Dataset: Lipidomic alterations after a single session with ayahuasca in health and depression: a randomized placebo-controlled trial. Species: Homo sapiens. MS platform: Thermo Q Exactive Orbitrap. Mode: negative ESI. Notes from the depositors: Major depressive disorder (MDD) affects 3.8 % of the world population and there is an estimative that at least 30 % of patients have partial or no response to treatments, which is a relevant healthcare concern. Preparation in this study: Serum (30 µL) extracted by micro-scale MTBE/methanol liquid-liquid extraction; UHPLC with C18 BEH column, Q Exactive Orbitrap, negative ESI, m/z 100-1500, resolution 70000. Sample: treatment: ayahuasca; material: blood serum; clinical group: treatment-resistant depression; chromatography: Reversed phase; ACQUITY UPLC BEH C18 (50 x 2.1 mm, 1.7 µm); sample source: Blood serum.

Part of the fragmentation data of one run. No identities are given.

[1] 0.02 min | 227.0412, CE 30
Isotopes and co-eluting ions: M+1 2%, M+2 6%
M/Z: 59.0138
RelativeIntensity: 100

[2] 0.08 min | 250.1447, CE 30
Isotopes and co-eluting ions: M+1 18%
M/Z: 78.9189 78.9588 96.9601 154.9473 214.9143 215.0045 215.9144 232.9009 232.9244 233.9232 234.9121 250.1447
RelativeIntensity: 38 3 20 6 29 5 3 4 72 13 11 100

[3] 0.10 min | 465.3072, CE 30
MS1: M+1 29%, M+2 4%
M/Z: 59.0138 405.2870 406.2895
RelativeIntensity: 100 19 6

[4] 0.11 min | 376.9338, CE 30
M/Z: 59.0138 82.9542 96.9600 124.9914 208.9767 226.9868 227.9871 317.0370
RelativeIntensity: 5 8 9 100 6 48 8 14

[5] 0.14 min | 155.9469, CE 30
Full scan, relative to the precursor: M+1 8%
M/Z: 59.0138 96.9601 155.9472
RelativeIntensity: 100 6 10

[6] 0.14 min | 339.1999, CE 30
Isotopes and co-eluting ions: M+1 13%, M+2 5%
M/Z: 59.0137 82.9542 84.9512 88.9881 96.9601 124.9913 183.0117 337.2060 339.1997
RelativeIntensity: 2 10 29 17 2 2 7 1 100

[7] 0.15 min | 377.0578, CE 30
M/Z: 59.0138 82.9541 96.9601 124.9913 208.9759 226.9868 227.9864 317.0373
RelativeIntensity: 4 8 10 100 5 43 8 11

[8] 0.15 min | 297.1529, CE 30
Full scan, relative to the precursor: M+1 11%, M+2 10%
M/Z: 59.0138 82.9541 96.9600 124.9913 239.0596 297.1530
RelativeIntensity: 100 5 6 40 7 57

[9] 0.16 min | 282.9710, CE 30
M/Z: 59.0138 108.9965 281.2487
RelativeIntensity: 25 82 100

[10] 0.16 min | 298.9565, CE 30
M/Z: 59.0138 124.9913 239.0594 297.1530 297.2435
RelativeIntensity: 100 25 6 14 4

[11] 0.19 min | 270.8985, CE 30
M/Z: 59.0138 94.9808 96.9601 116.9286 210.9053 232.9245 252.9153 269.2124 269.2486
RelativeIntensity: 33 6 100 6 4 5 10 7 14

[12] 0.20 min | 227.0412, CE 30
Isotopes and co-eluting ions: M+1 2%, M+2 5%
M/Z: 59.0138 167.0200
RelativeIntensity: 100 4
